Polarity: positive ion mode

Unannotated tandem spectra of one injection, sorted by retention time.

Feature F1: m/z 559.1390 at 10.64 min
VS (over 50%) | 559.1391
W (up to 5%) | 269.0007,269.9949,288.2975,416.9808,436.2585

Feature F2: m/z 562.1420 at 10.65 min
VS (over 50%) | 562.1393
M (5 to 20%) | 460.9681
W (up to 5%) | 147.0681,162.0559,184.8976,222.1452,224.2016,238.2165,288.2852,377.2807

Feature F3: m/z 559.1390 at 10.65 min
VS (over 50%) | 559.1412
W (up to 5%) | 97.0065

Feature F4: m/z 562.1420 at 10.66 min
VS (over 50%) | 562.1390
M (5 to 20%) | 81.0731
W (up to 5%) | 97.1061,109.1080,208.0351,211.1806

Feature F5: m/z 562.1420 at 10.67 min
VS (over 50%) | 562.1372
W (up to 5%) | 169.1023

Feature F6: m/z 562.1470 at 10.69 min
VS (over 50%) | 562.1389
W (up to 5%) | 201.9700,330.1771,398.9460,487.1070

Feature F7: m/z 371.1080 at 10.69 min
VS (over 50%) | 73.0501,250.9742,267.0061
S (20 to 50%) | 248.9939,252.9576,265.0261,268.9905,281.0576
M (5 to 20%) | 251.9741,268.0057

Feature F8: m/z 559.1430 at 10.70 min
VS (over 50%) | 559.1404
W (up to 5%) | 284.0547

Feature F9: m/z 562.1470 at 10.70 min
VS (over 50%) | 562.1392
W (up to 5%) | 365.8128,551.6099

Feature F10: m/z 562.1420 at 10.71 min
VS (over 50%) | 562.1382
W (up to 5%) | 155.0941,231.8496,289.8806,311.3690,445.2208,458.7083,469.1236,544.2045,560.1091

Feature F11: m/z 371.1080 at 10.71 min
VS (over 50%) | 73.0499,250.9738,267.0056
S (20 to 50%) | 248.9933,252.9566,265.0255,268.9866,281.0583
M (5 to 20%) | 251.9734,268.0061

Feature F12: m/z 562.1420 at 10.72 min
VS (over 50%) | 562.1354
W (up to 5%) | 145.1060,160.1782,286.1787,312.3401,318.0806,439.1992,453.9988,521.0816,560.4400

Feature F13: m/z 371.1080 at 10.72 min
VS (over 50%) | 73.0499,250.9744,267.0058
S (20 to 50%) | 248.9953,252.9567,281.0558
M (5 to 20%) | 251.9745,265.0279,268.0052,268.9828

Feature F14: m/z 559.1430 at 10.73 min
VS (over 50%) | 559.1395
W (up to 5%) | 559.4195

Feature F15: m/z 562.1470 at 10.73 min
VS (over 50%) | 562.1387
W (up to 5%) | 193.0278,199.0969,227.9269,281.2940,353.2322,376.3165,427.2484,441.2806,468.4589

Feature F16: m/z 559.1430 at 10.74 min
VS (over 50%) | 559.1417
W (up to 5%) | 175.1219,227.0522,252.2797,268.0016,269.0021

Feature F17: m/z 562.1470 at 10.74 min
VS (over 50%) | 562.1415
M (5 to 20%) | 119.0940,234.1084,277.8157,281.3037,516.3755
W (up to 5%) | 281.0549,320.1950,360.3343,367.7964

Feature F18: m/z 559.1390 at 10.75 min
VS (over 50%) | 559.1393
W (up to 5%) | 181.1060,211.0055,302.0715

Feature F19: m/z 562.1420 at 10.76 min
VS (over 50%) | 562.1398
M (5 to 20%) | 107.0914,357.1789,361.3538,518.2200
W (up to 5%) | 142.0704,143.1477,149.1385,155.1090,274.1472

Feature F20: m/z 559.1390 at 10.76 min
VS (over 50%) | 559.1428
W (up to 5%) | 73.0480,136.0350,264.9004,271.0024,284.0488,286.2542,287.0289,289.0167,389.2806

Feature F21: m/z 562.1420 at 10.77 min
VS (over 50%) | 562.1360
M (5 to 20%) | 213.0648,240.9706,276.1243,288.1508,312.3201,346.2319,398.8441,409.2285,440.8183

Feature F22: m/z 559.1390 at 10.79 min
VS (over 50%) | 559.1426
M (5 to 20%) | 83.0428,469.7638
W (up to 5%) | 89.0679,117.0779,205.0813,223.0687,268.9969,288.1105,396.8488

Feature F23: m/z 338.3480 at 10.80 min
VS (over 50%) | 69.0741,79.0577,83.0896,95.0891
S (20 to 50%) | 81.0725,93.0734,97.1031,100.0773,114.0939,125.0993

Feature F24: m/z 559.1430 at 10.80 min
VS (over 50%) | 559.1460
W (up to 5%) | 57.0358,156.1476,182.0051,264.2775,435.2844,439.3603,483.8099,485.1359,541.3346

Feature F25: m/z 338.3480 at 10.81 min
VS (over 50%) | 69.0727,81.0718,83.0873,93.0717,95.0898,97.0681,97.1042,107.0871
S (20 to 50%) | 109.1026,121.1040

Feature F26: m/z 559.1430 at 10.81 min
VS (over 50%) | 559.1429
M (5 to 20%) | 252.2779,557.1843
W (up to 5%) | 73.0323,118.0710,236.2382,272.3320,385.1747,439.3545,441.0721

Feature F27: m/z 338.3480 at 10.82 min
VS (over 50%) | 69.0735,81.0734,83.0892,93.0733,95.0874,97.0673,97.1048,109.1062
S (20 to 50%) | 107.0880,135.1198

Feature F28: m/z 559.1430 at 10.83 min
VS (over 50%) | 559.1412
M (5 to 20%) | 83.0888,193.0607,375.2808,549.4128
W (up to 5%) | 84.0864,193.1679,270.9813,271.2892,280.2660

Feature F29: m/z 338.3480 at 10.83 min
VS (over 50%) | 69.0725,81.0726,83.0889,93.0721,97.1032,121.1047,135.1203
S (20 to 50%) | 95.0874,97.0678,100.0802

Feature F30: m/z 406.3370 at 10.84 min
VS (over 50%) | 360.3257
S (20 to 50%) | 164.1106
M (5 to 20%) | 131.0926,137.1377,164.9181,165.0255,250.1800,261.1171,280.2256,361.3278

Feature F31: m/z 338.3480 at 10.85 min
VS (over 50%) | 81.0728,83.0881,93.0726,95.0897,97.1037,107.0889,121.1040
S (20 to 50%) | 69.0725,97.0686,100.0789

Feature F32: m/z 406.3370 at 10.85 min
VS (over 50%) | 360.3318
M (5 to 20%) | 85.1060,150.0894,161.1299,163.1438,165.0226,187.1553,215.0082,224.9648,361.3304

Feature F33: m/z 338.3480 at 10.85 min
VS (over 50%) | 69.0728,79.0581,81.0738,83.0894,91.0578,93.0725,95.0886,97.0680,97.1036,107.0891

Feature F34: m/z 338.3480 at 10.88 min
VS (over 50%) | 83.0891,93.0722,95.0887,97.1042
S (20 to 50%) | 69.0729,79.0576,81.0727,91.0576,100.0797,107.0897

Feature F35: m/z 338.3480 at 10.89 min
VS (over 50%) | 69.0716,79.0576,81.0726,83.0884,93.0726,95.0889,97.0675,97.1037,135.1203
S (20 to 50%) | 121.1057

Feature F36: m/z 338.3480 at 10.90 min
VS (over 50%) | 79.0572,81.0740,83.0896,93.0731,95.0886,97.1039,107.0888
S (20 to 50%) | 69.0725,97.0682,109.1033

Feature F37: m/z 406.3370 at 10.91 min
VS (over 50%) | 360.3273,361.3289
S (20 to 50%) | 406.3374
M (5 to 20%) | 137.0269,138.9932,197.1391,214.1052,324.8433
W (up to 5%) | 207.9733,257.1935

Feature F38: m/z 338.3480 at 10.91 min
VS (over 50%) | 81.0730,83.0898,93.0730,95.0902,97.1046,107.0889
S (20 to 50%) | 69.0725,79.0574,97.0691,100.0801

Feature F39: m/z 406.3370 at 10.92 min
VS (over 50%) | 360.3311,361.3369
M (5 to 20%) | 82.0758,105.0954,120.0571,203.0659,258.1080,279.0056,319.1567,406.3362

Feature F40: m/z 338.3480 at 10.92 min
VS (over 50%) | 79.0560,81.0727,83.0887,93.0730,95.0887,97.1047,107.0889,111.0855,121.1033
S (20 to 50%) | 97.0676

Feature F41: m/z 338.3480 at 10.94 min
VS (over 50%) | 69.0738,79.0573,81.0737,83.0887,93.0733,95.0892,97.1051,107.0898,121.1040
S (20 to 50%) | 91.0573

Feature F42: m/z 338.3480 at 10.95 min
VS (over 50%) | 83.0894,93.0741,95.0884,97.1040,107.0898
S (20 to 50%) | 69.0735,81.0730,100.0794,121.1042,135.1210

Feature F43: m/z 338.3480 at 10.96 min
VS (over 50%) | 79.0558,81.0730,83.0886,93.0732,95.0887,97.1039,107.0878,121.1040
S (20 to 50%) | 97.0689,109.1020

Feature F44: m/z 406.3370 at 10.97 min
VS (over 50%) | 360.3324
S (20 to 50%) | 361.3325
M (5 to 20%) | 116.0731,147.1166,167.1529,178.1241,184.0765,251.1308,251.1826,360.3510

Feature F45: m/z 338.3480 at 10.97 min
VS (over 50%) | 69.0733,79.0577,81.0733,83.0889,93.0750,95.0887,97.1047,107.0900
S (20 to 50%) | 109.1039,121.1068

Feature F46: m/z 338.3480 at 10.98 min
VS (over 50%) | 69.0728,81.0738,83.0880,93.0736,95.0895,97.0684,97.1031,107.0900,109.1069,121.1048

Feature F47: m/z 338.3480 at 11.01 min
VS (over 50%) | 69.0730,81.0735,83.0887,93.0724,95.0888,97.0672,97.1049,107.0891
S (20 to 50%) | 100.0793,109.1042

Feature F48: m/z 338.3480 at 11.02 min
VS (over 50%) | 69.0733,81.0727,83.0897,93.0730,95.0895,97.1044,107.0891,121.1049,135.1204
S (20 to 50%) | 97.0691

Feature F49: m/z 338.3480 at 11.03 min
VS (over 50%) | 83.0887,93.0734,95.0885,97.1049
S (20 to 50%) | 69.0731,79.0580,81.0738,100.0795,107.0908,109.1048

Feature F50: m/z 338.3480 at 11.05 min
VS (over 50%) | 83.0892,93.0729,95.0882,97.1048
S (20 to 50%) | 79.0564,81.0729,97.0661,107.0911,121.1051,135.1221

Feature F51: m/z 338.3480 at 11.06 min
VS (over 50%) | 81.0734,83.0900,93.0750,95.0894,97.0676,97.1051,107.0889,121.1041,248.9914,265.0291

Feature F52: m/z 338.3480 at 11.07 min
VS (over 50%) | 248.9935,265.0267,281.0574
S (20 to 50%) | 81.0737,83.0876,93.0720,95.0889,207.0358,250.9857,282.0590

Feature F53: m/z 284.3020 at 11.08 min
VS (over 50%) | 88.0788,102.0950
S (20 to 50%) | 74.0646
M (5 to 20%) | 69.0732,77.0414,138.9553,172.1762,186.1317,216.9496,250.9689

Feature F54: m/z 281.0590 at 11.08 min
VS (over 50%) | 88.0784,102.0950
S (20 to 50%) | 74.0619,97.1030,248.9935
M (5 to 20%) | 83.0904,116.1112,134.0433,134.1032,205.0174

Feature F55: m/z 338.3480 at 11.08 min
VS (over 50%) | 248.9943,265.0261,281.0584
S (20 to 50%) | 83.0887,207.0371,249.9946
M (5 to 20%) | 95.0883,191.0059,250.9952,282.0555

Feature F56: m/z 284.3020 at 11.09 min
VS (over 50%) | 88.0802,102.0942,284.3035
S (20 to 50%) | 116.1104,138.9541
M (5 to 20%) | 74.0631,106.0897,156.9661,194.9733,266.0264

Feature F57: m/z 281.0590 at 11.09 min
VS (over 50%) | 88.0802,102.0952
S (20 to 50%) | 116.1100,205.0209,210.1410,248.9946
M (5 to 20%) | 74.0640,192.9964,250.9746,265.0249

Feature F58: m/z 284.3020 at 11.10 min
VS (over 50%) | 88.0788,284.3000
S (20 to 50%) | 102.0944
M (5 to 20%) | 74.0647,85.1011,95.0890,156.9661,184.1815,225.9376,249.9920

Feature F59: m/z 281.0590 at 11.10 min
VS (over 50%) | 88.0779,102.0935,248.9977
S (20 to 50%) | 69.0720,74.0632,110.0672,178.9775,191.0091,205.0192,265.0240

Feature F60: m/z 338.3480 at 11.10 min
VS (over 50%) | 248.9944,265.0255,281.0578
S (20 to 50%) | 207.0355,249.9951,282.0588
M (5 to 20%) | 191.0055,250.9921,266.0285,267.0165

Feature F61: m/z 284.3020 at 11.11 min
VS (over 50%) | 88.0780,102.0954,284.3011
S (20 to 50%) | 74.0607,106.0879,249.9898
M (5 to 20%) | 70.0660,81.0756,83.0893,206.0239

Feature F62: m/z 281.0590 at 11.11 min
VS (over 50%) | 88.0804,248.9984
S (20 to 50%) | 74.0633,102.0971,116.1146,178.9655,249.9955
M (5 to 20%) | 205.0122,222.9361,250.9662

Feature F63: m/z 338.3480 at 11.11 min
VS (over 50%) | 248.9947,265.0253,281.0572
S (20 to 50%) | 207.0373,249.9937,266.0264
M (5 to 20%) | 191.0064,250.9749,282.0581,283.0546

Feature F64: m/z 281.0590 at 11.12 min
VS (over 50%) | 88.0818,248.9917
S (20 to 50%) | 69.0738,74.0624,97.0683,102.0960,192.1182,205.0100,265.0329
M (5 to 20%) | 116.1091

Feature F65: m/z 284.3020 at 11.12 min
VS (over 50%) | 88.0811,102.0961,284.3003
M (5 to 20%) | 69.0730,81.0745,86.0627,196.9562,224.9375,249.9881,250.9922

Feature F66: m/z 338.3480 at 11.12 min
VS (over 50%) | 248.9929,265.0262,281.0590
S (20 to 50%) | 207.0380,249.9962,250.9800,266.0281,267.0177,282.0564
M (5 to 20%) | 95.0871

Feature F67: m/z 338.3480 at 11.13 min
VS (over 50%) | 248.9952,265.0250,281.0574
S (20 to 50%) | 207.0351,249.9936,267.0172,283.0587
M (5 to 20%) | 93.0728,191.0073,250.9860

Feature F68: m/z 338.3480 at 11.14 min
VS (over 50%) | 248.9940,265.0256,281.0580
S (20 to 50%) | 83.0889,93.0734,95.0894,191.0048,207.0341,249.9975,266.0289

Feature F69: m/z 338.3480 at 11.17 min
VS (over 50%) | 81.0724,83.0892,93.0747,95.0894,248.9931,265.0255,267.0157
S (20 to 50%) | 97.1026,107.0902,281.0583

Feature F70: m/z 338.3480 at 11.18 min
VS (over 50%) | 69.0719,83.0904,93.0709,95.0878,97.1042,114.0939,265.0280,281.0608
S (20 to 50%) | 121.1023,248.9837

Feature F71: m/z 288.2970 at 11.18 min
VS (over 50%) | 88.0808
S (20 to 50%) | 70.0689,106.0906,270.2910,288.2973
M (5 to 20%) | 150.0821,179.0024,197.2116,204.0121,249.0006

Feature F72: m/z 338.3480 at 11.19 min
VS (over 50%) | 83.0889,93.0725,95.0904,97.1052,107.0901,265.0241
S (20 to 50%) | 72.0881,81.0729,91.0583,97.0700

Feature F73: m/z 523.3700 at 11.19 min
VS (over 50%) | 523.3715
M (5 to 20%) | 81.0713,103.0746,125.1250,207.0339,211.0972,248.1689,270.3237,299.3553,431.3937

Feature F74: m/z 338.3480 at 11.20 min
VS (over 50%) | 69.0693,83.0896,93.0736,95.0872,97.0685,97.1046,107.0890,121.1044,135.1219,265.0237

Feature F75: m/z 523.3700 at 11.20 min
VS (over 50%) | 523.3733
M (5 to 20%) | 95.0872,121.9968,207.0379,267.1221,270.3235,283.0423,284.0760,327.9677,506.0458

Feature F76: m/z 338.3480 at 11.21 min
VS (over 50%) | 81.0723,93.0744,95.0871,97.0671,97.1057
S (20 to 50%) | 69.0733,83.0897,107.0899,121.1056,282.0606

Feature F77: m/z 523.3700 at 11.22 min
VS (over 50%) | 523.3725
S (20 to 50%) | 139.0940
M (5 to 20%) | 188.0992,211.0958,270.3206,304.8644,332.8795,339.2802,346.9841,456.8088

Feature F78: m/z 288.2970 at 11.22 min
VS (over 50%) | 106.0885
S (20 to 50%) | 88.0805,107.0908,113.9355,288.2965
M (5 to 20%) | 70.0671,81.0755,86.0635,183.0840,270.2814

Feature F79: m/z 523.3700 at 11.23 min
VS (over 50%) | 523.3700
S (20 to 50%) | 133.1141,265.0203
M (5 to 20%) | 149.0441,211.0985,225.1698,313.2731,328.9705,384.9595,484.0435

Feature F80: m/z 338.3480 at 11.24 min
VS (over 50%) | 79.0567,83.0913,93.0717,121.1064
S (20 to 50%) | 69.0754,72.0828,86.0638,109.1050,111.0857,135.1237

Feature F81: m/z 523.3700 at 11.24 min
VS (over 50%) | 523.3643
M (5 to 20%) | 85.1060,125.0989,138.9795,149.0482,265.0154,270.3167,386.9518,458.3801,484.9555

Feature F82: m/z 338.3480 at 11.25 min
VS (over 50%) | 83.0897,93.0740,95.0882,97.1040
S (20 to 50%) | 69.0746,71.0880,109.1069,111.0845,121.1058,265.0297

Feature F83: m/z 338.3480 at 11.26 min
VS (over 50%) | 79.0586,81.0759,83.0882,93.0726,95.0890,97.0686,97.1048,265.0280
S (20 to 50%) | 107.0896,248.9931

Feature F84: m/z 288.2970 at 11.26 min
VS (over 50%) | 88.0787,106.0889
S (20 to 50%) | 102.0939
M (5 to 20%) | 70.0693,140.9445,179.0049,205.0146,244.2696,248.9932,267.0075

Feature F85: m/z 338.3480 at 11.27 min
VS (over 50%) | 265.0283,281.0540
S (20 to 50%) | 69.0739,83.0887,93.0740,95.0878,97.1057,207.0373,248.9980,250.9745

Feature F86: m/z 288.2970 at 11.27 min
VS (over 50%) | 106.0897,248.9952
S (20 to 50%) | 88.0799,102.0982,205.0178,288.2939
M (5 to 20%) | 70.0709,150.0717,179.0028,211.0025

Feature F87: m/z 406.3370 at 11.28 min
VS (over 50%) | 147.0683,149.0465,281.0573
S (20 to 50%) | 200.1556,250.9721,265.0276,360.3329
M (5 to 20%) | 133.0140,191.0069,248.9922

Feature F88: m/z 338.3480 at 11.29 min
VS (over 50%) | 248.9936,265.0246,281.0570
S (20 to 50%) | 93.0737,207.0388,250.9665,282.0560
M (5 to 20%) | 83.0877,95.0878,249.9932

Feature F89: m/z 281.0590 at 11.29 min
VS (over 50%) | 205.0218,248.9927
S (20 to 50%) | 120.0485,137.0399,178.9701,234.9798,249.9900,250.9749,251.1108,265.0276

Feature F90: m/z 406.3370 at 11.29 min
VS (over 50%) | 147.0676
S (20 to 50%) | 149.0496,248.9929,265.0240,281.0599
M (5 to 20%) | 73.0500,207.0341,225.0554,267.0020,299.0550

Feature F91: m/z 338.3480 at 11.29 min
VS (over 50%) | 248.9919,265.0250,281.0571
S (20 to 50%) | 207.0355,266.0280,267.0142,282.0563
M (5 to 20%) | 95.0896,250.0001,250.9957

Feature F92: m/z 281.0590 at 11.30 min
VS (over 50%) | 205.0215,248.9891,265.0257
S (20 to 50%) | 192.9858,250.9698,251.1132,265.1205,267.0034
M (5 to 20%) | 178.9613,225.9209

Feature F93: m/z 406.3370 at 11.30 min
VS (over 50%) | 147.0693
S (20 to 50%) | 149.0506,248.9923,265.0236,281.0597
M (5 to 20%) | 73.0496,153.0191,250.9731,360.3285
W (up to 5%) | 207.0364

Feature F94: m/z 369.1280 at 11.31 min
VS (over 50%) | 147.0691,149.0494
S (20 to 50%) | 73.0505,248.9952,265.0299,267.0067
M (5 to 20%) | 266.0229,281.0572,326.9647,327.9719

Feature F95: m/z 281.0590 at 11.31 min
VS (over 50%) | 248.9940,250.9796
S (20 to 50%) | 133.0167,192.9893,203.0104,205.0222,222.9381,249.9948,252.9555,265.0248

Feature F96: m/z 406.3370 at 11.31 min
VS (over 50%) | 147.0706,149.0493,281.0540
S (20 to 50%) | 153.0203,265.0258
M (5 to 20%) | 73.0471,207.0359,248.9909,250.9702,360.3280

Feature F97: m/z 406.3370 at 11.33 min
VS (over 50%) | 147.0715,149.0525,265.0236
S (20 to 50%) | 153.0246,281.0563
M (5 to 20%) | 147.0050,184.0697,191.0010,207.0372,248.9942

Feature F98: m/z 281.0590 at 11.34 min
VS (over 50%) | 248.9940
S (20 to 50%) | 249.9907,250.9689,251.1127,254.9320,265.0215,265.1380
M (5 to 20%) | 134.1049,205.0224,238.9246

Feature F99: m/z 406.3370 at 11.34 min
VS (over 50%) | 147.0686,149.0506,265.0251
S (20 to 50%) | 153.0168,248.9942,281.0604
M (5 to 20%) | 111.1279,207.0395,272.0962,360.3177

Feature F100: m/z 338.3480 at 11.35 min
VS (over 50%) | 79.0576,83.0884,93.0755,97.1031,248.9911,265.0273,281.0565
S (20 to 50%) | 81.0722,95.0864,109.0913

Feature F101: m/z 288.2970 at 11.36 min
VS (over 50%) | 88.0784
S (20 to 50%) | 70.0708,106.0884,205.0201,288.2936
M (5 to 20%) | 71.0874,91.0587,102.0993,226.2513,249.9940

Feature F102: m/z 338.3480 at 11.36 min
VS (over 50%) | 69.0704,81.0736,83.0894,97.1049,100.0787,107.0838,109.1041,265.0275,281.0584
S (20 to 50%) | 248.9936

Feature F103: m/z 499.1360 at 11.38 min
VS (over 50%) | 499.1420
M (5 to 20%) | 95.0875,107.0878,115.0675,126.0975,156.0796,239.0836,254.8739,285.8771,314.3109

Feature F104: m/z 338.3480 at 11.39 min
VS (over 50%) | 83.0905,93.0720,95.0883,97.0665,97.1028,107.0860,111.0843,265.0228
S (20 to 50%) | 79.0599,100.0795

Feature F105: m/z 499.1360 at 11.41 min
VS (over 50%) | 499.1371
M (5 to 20%) | 85.1063,95.0904,123.1244,159.0685,265.0933,329.9886
W (up to 5%) | 107.0901,158.9537,314.2820

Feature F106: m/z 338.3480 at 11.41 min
VS (over 50%) | 81.0728,83.0885,95.0866
S (20 to 50%) | 69.0732,72.0850,79.0575,93.0724,97.1059,107.0884,109.1026

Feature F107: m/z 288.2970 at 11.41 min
VS (over 50%) | 88.0794
S (20 to 50%) | 70.0678,106.0894,205.0157,288.2948
M (5 to 20%) | 71.0701,102.0946,157.9633,248.9955,271.0582

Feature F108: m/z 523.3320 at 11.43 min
VS (over 50%) | 463.3116
S (20 to 50%) | 365.2709,381.3046,403.2921
M (5 to 20%) | 95.0877,109.1056,159.0681,382.3078,464.3086,523.3340

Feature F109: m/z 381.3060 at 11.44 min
VS (over 50%) | 73.0504,81.0743,83.0884,93.0724,95.0876,97.1031,109.1065,324.9991
S (20 to 50%) | 85.1051,107.0886

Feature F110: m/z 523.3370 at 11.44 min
VS (over 50%) | 463.3101
S (20 to 50%) | 181.0500,365.2799,381.3060,403.2901,464.3205,523.3334
M (5 to 20%) | 95.0886,109.1026,159.0688

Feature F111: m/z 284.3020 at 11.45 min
VS (over 50%) | 284.3006
M (5 to 20%) | 72.0475,102.0938,116.1105
W (up to 5%) | 71.0879,85.1034,95.0890,100.0798,130.1267,144.1423

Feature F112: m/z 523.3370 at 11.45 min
VS (over 50%) | 463.3120
S (20 to 50%) | 365.2728,381.3053,464.3128,523.3375
M (5 to 20%) | 95.0893,135.1204,159.0658,181.0527,403.2797

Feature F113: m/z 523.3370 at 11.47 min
VS (over 50%) | 463.3061
S (20 to 50%) | 181.0551,365.2788,381.2981,403.2862,404.2983,464.3167
M (5 to 20%) | 95.0865,97.1067,523.3406

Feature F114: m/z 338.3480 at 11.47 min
VS (over 50%) | 69.0749,93.0760,95.0895
S (20 to 50%) | 79.0570,81.0758,83.0889,97.1033,107.0883,109.1055,114.0927

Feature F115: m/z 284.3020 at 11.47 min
VS (over 50%) | 284.3007
M (5 to 20%) | 72.0476,102.0943,116.1101
W (up to 5%) | 85.1047,95.0896,100.0790,114.0943,130.1270,144.1408

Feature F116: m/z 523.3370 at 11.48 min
VS (over 50%) | 463.3131
S (20 to 50%) | 159.0673,381.3090,403.2903
M (5 to 20%) | 88.0390,97.1062,117.0549,268.2680,313.2970,365.2621

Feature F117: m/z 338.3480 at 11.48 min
VS (over 50%) | 79.0549,83.0885,95.0890,107.0901,121.1042
S (20 to 50%) | 69.0727,81.0733,97.0654,97.1036,125.0985

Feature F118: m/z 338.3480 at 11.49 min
VS (over 50%) | 83.0915,95.0897,97.1053,109.1032,121.1015
S (20 to 50%) | 81.0733,93.0728,97.0681,107.0894,209.0339
